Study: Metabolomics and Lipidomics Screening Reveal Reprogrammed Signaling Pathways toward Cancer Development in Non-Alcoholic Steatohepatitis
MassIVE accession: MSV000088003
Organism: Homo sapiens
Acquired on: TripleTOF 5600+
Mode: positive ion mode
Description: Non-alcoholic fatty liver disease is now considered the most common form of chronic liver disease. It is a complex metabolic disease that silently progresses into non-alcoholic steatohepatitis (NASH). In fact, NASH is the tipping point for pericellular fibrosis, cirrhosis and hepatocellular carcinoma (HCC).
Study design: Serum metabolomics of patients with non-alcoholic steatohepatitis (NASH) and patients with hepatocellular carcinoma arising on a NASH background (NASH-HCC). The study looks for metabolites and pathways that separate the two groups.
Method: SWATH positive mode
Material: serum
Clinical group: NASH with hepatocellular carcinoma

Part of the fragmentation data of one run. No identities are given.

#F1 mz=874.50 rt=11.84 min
MZ,rel. int.
274.0919,1000
854.2311,968
855.4618,898
860.3586,897
862.4683,896
853.1794,836
858.4324,708
850.7129,705
856.3290,700
868.4753,656
867.4600,599
857.3232,594
204.0850,531
866.5043,519
861.3547,515
869.3091,492
871.7176,491
857.8478,490
872.4739,489
845.3351,485
292.0985,444
865.6172,433

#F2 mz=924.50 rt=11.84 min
MZ,rel. int.
906.2533,1000
920.4943,920
919.9337,816
906.4955,807
916.9806,791
919.7808,773
910.5410,725
919.4906,707
917.4763,682
912.3794,640
908.4369,595
274.0894,550
905.0090,509
919.6373,494
920.0750,494
905.2572,466
909.9341,445

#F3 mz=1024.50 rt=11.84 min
MZ,rel. int.
274.0948,1000
1008.2360,695
1020.5609,658
1013.5660,655
1008.5833,651
960.0859,615
1019.5227,611
1006.9739,583
1014.4416,583
1018.4138,563
1001.8443,559
1016.4705,558
1002.8804,535
1001.4161,533
1000.6335,531
1022.3969,517
1012.2000,513
1019.4337,512
1006.5230,510
1007.8457,509
1010.8074,491
1013.4108,466

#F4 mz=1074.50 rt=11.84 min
MZ,rel. int.
274.0928,1000
1072.9216,495
292.1049,400
204.0878,398
1072.7513,374
1052.1818,370
1052.8590,327
1059.5466,277
1061.3959,271
1063.5219,264
1061.1709,250
1072.5969,245
1054.0358,234
1057.2947,234
1056.5287,228
1050.1709,228
1066.3938,214
1056.4080,214
1052.0625,213
1056.8582,207

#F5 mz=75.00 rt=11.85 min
MZ,rel. int.
59.0503,1000
53.0024,250
69.0431,224
58.0316,157
60.0513,129
61.0364,96
67.0514,87
60.0819,76
53.0391,53
72.0802,48
70.0640,48
56.9622,37
55.0566,36
58.9977,26
58.0674,25

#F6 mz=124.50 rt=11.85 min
MZ,rel. int.
118.0836,1000
58.0646,470
73.0645,228
121.0252,228
59.0486,219
65.0381,195
59.0702,139
77.0374,115
81.0680,109
114.0883,102
91.0536,101
109.0716,100
79.0529,99
72.0778,99
61.0354,91
122.0913,89
120.0834,83
84.9581,83
93.0611,83
67.0509,58
56.0513,57
115.0510,54

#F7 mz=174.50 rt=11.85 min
MZ,rel. int.
149.0239,1000
142.9922,728
114.9609,704
163.0395,496
135.0452,342
162.1087,305
133.0619,299
158.0930,283
96.9481,268
170.0932,259
73.0625,257
161.0973,233
171.0226,232
119.0812,230
107.0806,226
121.1002,225
135.1007,213
105.0695,210
130.0663,209
163.1270,208
159.0721,197
120.0791,194

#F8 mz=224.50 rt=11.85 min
MZ,rel. int.
205.1585,1000
149.0243,923
159.0666,346
220.1814,333
165.0524,240
155.0818,217
161.0976,216
203.0670,200
91.0541,198
219.1731,196
207.1706,192
206.1590,190
177.1267,188
217.1089,183
73.0658,181
173.0822,180
93.0704,176
193.1233,161
145.1006,160
111.1168,157
165.1279,154
203.1430,148

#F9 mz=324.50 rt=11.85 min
MZ,rel. int.
215.1177,1000
315.1306,582
227.1163,424
255.1122,292
302.2267,285
269.1265,285
241.0950,282
283.1067,228
297.1223,227
187.1212,199
216.1194,196
301.1515,163
316.1333,155
213.1037,150
287.1367,131
270.1254,112
299.1405,99
289.1685,97
242.1011,93
211.0885,92
271.1195,84
257.1227,82

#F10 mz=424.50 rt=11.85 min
MZ,rel. int.
414.3006,1000
415.3054,337
339.2700,193
321.2561,106
409.1891,49
340.2699,46
159.1158,45
161.1317,37
158.0795,37
322.2574,37
416.3133,36
211.1489,35
415.1456,35
410.1947,34
415.1888,34
215.1785,33
237.1882,33
341.0143,32
135.1152,32
133.0964,31
421.2378,31
171.1213,31

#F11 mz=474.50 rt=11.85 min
MZ,rel. int.
341.0183,1000
470.2652,873
445.1240,805
429.0909,613
469.1862,446
454.2921,439
415.3049,371
414.2986,343
446.1217,333
463.2395,303
471.2700,300
343.0199,281
430.0903,270
431.0872,254
342.0181,250
369.1222,224
430.2956,219
221.0831,218
447.1246,218
467.1884,215
147.0659,204
464.1408,199

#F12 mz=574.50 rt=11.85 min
MZ,rel. int.
569.2825,1000
561.3528,997
355.2652,908
470.2635,791
567.2142,784
551.2193,711
543.3362,687
385.3025,675
561.2709,668
553.2343,663
559.3864,649
557.2452,617
563.2756,588
555.2438,583
472.2596,583
571.2706,574
559.4617,550
559.2451,519
373.2747,519
562.3144,504
563.3408,488
567.2894,458

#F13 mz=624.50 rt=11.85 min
MZ,rel. int.
610.1848,1000
611.1799,768
612.1811,687
355.0698,671
606.1923,665
385.3137,476
607.3163,377
608.1978,335
615.3743,323
403.3196,321
609.3320,319
616.3483,301
619.4897,297
613.3100,290
611.3307,273
597.3472,270
461.3250,266
618.3566,259
174.8870,248
613.1995,242
617.4613,232
598.3734,228

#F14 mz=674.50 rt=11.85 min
MZ,rel. int.
653.3279,1000
654.3241,441
629.2197,332
461.1577,280
529.2066,261
665.2560,250
661.2390,223
630.2327,204
333.1414,204
655.3315,203
647.2424,186
477.2867,182
479.1662,178
511.1945,153
530.2096,137
662.2949,134
547.2159,132
669.3553,124
651.3099,120
317.1134,112
667.3188,111
429.0817,106

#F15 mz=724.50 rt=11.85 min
MZ,rel. int.
721.2046,1000
515.1031,455
722.2114,449
517.1194,218
311.0153,211
705.2303,186
499.1245,139
711.3256,123
704.1943,120
703.1998,110
516.1073,106
701.3632,99
706.2196,87
707.4455,85
705.3499,82
701.2172,77
713.4127,75
245.0706,75
707.2941,75
712.2808,70
709.2373,68
708.3668,67

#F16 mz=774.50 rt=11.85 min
MZ,rel. int.
759.2298,1000
757.3809,863
758.2189,819
756.3745,756
755.3911,754
771.3824,715
751.5319,612
764.1213,527
751.0752,505
765.2061,466
751.2966,399
755.8541,399
767.2371,373
758.0048,367
769.4005,356
606.2367,328
765.3781,326
760.2172,324
761.1893,324
751.4131,307
763.4044,307
752.4783,307

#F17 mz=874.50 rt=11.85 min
MZ,rel. int.
274.0917,1000
860.3339,883
292.1051,843
866.5285,834
855.2134,825
867.5383,751
869.3755,726
853.3684,691
864.3392,669
865.0944,645
864.5334,644
865.3257,643
855.3389,638
857.4702,637
865.4742,615
854.9562,614
855.4583,614
854.2137,585
855.1008,562
861.4846,562
851.5180,559
871.4224,539

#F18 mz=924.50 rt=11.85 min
MZ,rel. int.
919.4393,1000
912.2334,833
905.5416,730
902.3373,730
906.2541,710
914.5018,708
918.5928,688
904.9899,686
911.5287,660
910.7228,659
918.4480,642
905.2112,610
919.7985,595
919.9439,593
920.0698,571
910.5362,567

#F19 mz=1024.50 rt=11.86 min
MZ,rel. int.
1021.5413,1000
1003.6755,882
1001.7964,855
1001.2539,771
1005.5089,707
1002.0345,657
1019.4076,624
1009.6348,620
1015.5578,576
1007.2918,573
1013.4443,554
1017.2644,554
1008.5951,551
1022.5781,533
1015.4115,530
274.0967,509
1011.5216,508
1004.5220,507
1014.9097,487
979.9043,477
292.1043,465
1021.4388,465

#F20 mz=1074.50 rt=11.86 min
MZ,rel. int.
274.0905,1000
292.1017,539
1072.5896,457
1052.1818,395
1052.2994,379
204.0855,374
1061.5195,347
1058.5349,338
1053.5374,295
1051.7783,286
1072.9207,281
1056.6265,271
1063.7771,265
1060.6764,263
1050.6141,261
1052.6235,246
1054.0391,245

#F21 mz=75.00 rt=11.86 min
MZ,rel. int.
59.0496,1000
53.0000,178
61.0369,158
60.0532,150
69.0447,129
60.0786,56
53.0361,39
56.0482,27
55.0545,27
70.0637,25
72.0438,20

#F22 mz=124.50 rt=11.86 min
MZ,rel. int.
118.0838,1000
58.0647,500
59.0488,363
72.0791,285
73.0639,237
121.0281,211
119.0886,195
114.0897,177
65.0382,154
108.0768,141
91.0547,140
59.0710,125
61.0651,118
121.0851,99
60.0447,93
93.0571,92
100.0757,80
84.9587,79
122.0988,78
70.0651,76
78.0324,70
109.0760,68

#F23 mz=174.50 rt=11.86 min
MZ,rel. int.
114.9605,1000
96.9491,643
142.9927,641
149.0234,613
135.0446,498
91.0535,411
107.0823,385
93.0672,375
84.9581,375
163.0391,364
105.0672,354
135.0992,322
128.0631,312
133.0625,299
162.1075,296
123.1137,268
107.0486,268
73.0625,267
159.0809,260
77.0381,258
121.0956,256
118.0585,253

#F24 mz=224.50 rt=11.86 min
MZ,rel. int.
205.1586,1000
149.0238,836
219.1755,507
159.0653,407
165.0563,371
220.1799,343
207.1659,260
211.1348,234
91.0550,202
73.0653,184
193.1253,182
222.1087,177
217.1108,175
129.0706,166
206.1632,166
121.0660,157
205.0969,157
210.1237,155
177.0531,154
186.0755,151
119.0860,151
195.1054,150

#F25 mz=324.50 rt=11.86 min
MZ,rel. int.
215.1172,1000
315.1314,717
302.2312,375
255.1106,285
241.0956,281
227.1164,253
297.1214,248
287.1385,238
187.1215,231
269.1278,217
301.1530,205
299.1339,195
216.1176,189
283.1059,168
316.1373,162
285.1135,144
213.1004,143
211.0928,125
271.1100,116
85.0284,113
186.1075,94
243.1606,94

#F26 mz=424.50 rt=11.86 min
MZ,rel. int.
414.3026,1000
415.3065,320
339.2662,161
185.1206,131
321.2596,112
416.3040,77
409.1897,67
315.2544,65
340.2700,63
297.2482,59
413.1258,55
413.2698,46
403.3214,38
401.1809,38
147.1174,37
203.1288,33
341.0198,32
133.1014,32
237.1471,32
412.2816,31
409.2642,31
175.1469,31

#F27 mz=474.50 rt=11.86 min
MZ,rel. int.
445.1219,1000
341.0168,947
470.2679,940
454.2925,687
429.0919,586
463.2490,398
446.1249,375
147.0650,347
453.2113,333
469.1832,331
462.1505,328
414.3018,323
455.2846,281
471.2759,280
447.1171,278
342.0230,270
343.0172,269
430.0910,267
295.1015,263
466.3157,260
221.0836,251
464.1478,248

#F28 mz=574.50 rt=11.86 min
MZ,rel. int.
470.2600,1000
414.2999,458
385.3017,455
373.2707,349
449.3323,346
547.3047,326
355.2636,289
471.2694,288
567.2680,243
555.2924,232
553.3336,231
550.3066,224
367.2997,221
551.2933,215
559.2932,208
569.2764,203
556.2319,200
571.2304,193
337.2589,193
554.2661,191
454.2839,182
415.2963,180

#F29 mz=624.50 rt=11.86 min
MZ,rel. int.
610.1838,1000
385.3102,969
355.0721,636
606.1805,560
611.1832,502
612.1746,455
607.3049,421
403.3188,413
608.3416,387
616.3629,344
386.3171,338
461.3265,321
174.8856,265
615.3839,265
619.4900,238
618.3519,238
561.3425,234
619.1875,232
597.3576,228
619.3575,219
414.2970,206
356.0706,201

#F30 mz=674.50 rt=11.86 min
MZ,rel. int.
653.3324,1000
654.3342,426
461.1586,381
529.2077,339
629.2307,305
477.3033,271
655.3337,255
333.1463,226
511.2020,211
647.2395,210
315.0959,176
479.1711,172
656.3228,170
651.2679,169
671.2264,162
663.2286,155
665.2482,142
530.2075,141
429.0923,140
667.2575,139
587.2166,134
478.3021,129
